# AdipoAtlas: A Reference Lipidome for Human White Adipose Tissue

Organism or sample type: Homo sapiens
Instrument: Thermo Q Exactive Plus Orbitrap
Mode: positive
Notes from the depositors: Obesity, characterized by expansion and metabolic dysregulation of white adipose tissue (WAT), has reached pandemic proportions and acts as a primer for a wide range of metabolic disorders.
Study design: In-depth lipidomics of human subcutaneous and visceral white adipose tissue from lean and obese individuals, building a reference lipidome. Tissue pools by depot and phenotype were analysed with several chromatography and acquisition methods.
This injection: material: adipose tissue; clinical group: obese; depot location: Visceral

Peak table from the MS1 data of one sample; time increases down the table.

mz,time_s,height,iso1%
834.755,36,5.2e5,-
621.525,36,5.2e5,-
211.109,37,3.5e6,-
226.180,37,1.9e6,-
233.175,37,1.7e6,-
306.300,37,1.6e6,-
329.005,37,1.3e6,-
327.008,37,1.3e6,-
174.957,37,1.0e6,-
292.285,37,7.6e5,-
287.237,37,6.5e5,-
261.243,37,5.9e5,-
289.216,37,5.5e5,-
354.300,37,5.4e5,-
364.342,37,5.3e5,-
289.274,38,1.9e6,-
250.119,38,1.6e6,-
358.201,38,9.1e5,-
155.047,38,6.5e5,-
807.544,38,6.3e5,-
165.048,39,3.3e6,-
860.604,39,2.7e6,64
164.118,39,1.2e6,-
165.051,39,1.1e6,-
592.406,39,7.6e5,-
155.118,39,2.5e6,-
277.180,39,9.9e5,-
159.077,39,7.7e5,-
180.113,39,7.3e5,-
209.190,39,5.5e5,-
174.100,39,5.0e5,-
191.180,40,6.3e5,-
487.324,41,1.7e6,-
437.194,41,9.1e5,-
443.334,41,8.8e5,-
429.319,41,7.7e5,-
201.160,41,1.1e6,-
162.149,42,6.3e5,-
559.302,42,6.2e5,-
186.149,42,1.1e6,-
